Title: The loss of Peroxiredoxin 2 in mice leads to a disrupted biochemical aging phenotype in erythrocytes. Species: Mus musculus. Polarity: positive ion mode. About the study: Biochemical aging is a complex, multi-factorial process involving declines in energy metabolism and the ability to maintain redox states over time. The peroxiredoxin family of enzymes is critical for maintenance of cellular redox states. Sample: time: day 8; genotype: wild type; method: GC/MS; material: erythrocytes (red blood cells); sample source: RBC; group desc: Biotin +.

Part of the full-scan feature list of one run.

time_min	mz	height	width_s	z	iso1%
17.14	279.1	7.1e4	4	-	-
17.15	205.5	1.7e5	3	-	-
17.15	415.0	1.2e5	4	-	-
17.16	268.2	7.1e4	5	-	-
17.16	165.1	6.9e4	1	-	-
17.16	203.1	6.9e4	2	-	-
17.16	326.2	1.1e5	7	-	-
17.16	428.8	9.5e4	4	-	-
17.16	383.0	9.1e4	1	-	-
17.16	188.8	7.5e4	1	-	-
17.16	115.0	6.2e4	7	-	-
17.16	328.0	8.7e4	4	-	-
17.16	55.1	7.1e4	2	-	-
17.17	117.0	8.2e4	2	-	-
17.17	311.0	7.2e4	3	-	-
17.17	400.9	6.8e4	3	-	-
17.18	325.2	1.4e5	2	-	-
17.18	72.2	2.4e5	1	-	-
17.18	249.3	8.0e4	3	-	-
17.18	132.3	6.7e4	2	-	-
17.19	197.1	1.1e5	1	-	-
17.20	253.1	9.2e4	1	-	-
17.21	145.3	6.2e4	3	-	-
17.21	325.0	2.1e5	4	-	-
17.21	431.2	8.2e4	3	-	-
17.21	121.2	7.0e4	1	-	-
17.21	223.2	6.1e4	2	-	-
17.21	117.3	9.0e4	1	-	-
17.21	97.1	8.6e4	2	-	-
17.22	132.2	6.2e4	1	-	-
17.22	415.2	9.7e4	6	-	-
17.22	96.6	9.4e4	4	-	-
17.22	239.1	9.0e4	1	-	-
17.22	241.1	6.2e4	1	-	-
17.23	204.2	1.0e5	6	-	-
17.23	264.8	1.0e5	2	-	-
17.23	102.9	1.0e5	2	-	-
17.23	194.4	6.1e4	1	-	-
17.23	329.0	7.9e4	1	-	-
17.24	192.1	1.4e5	3	-	-
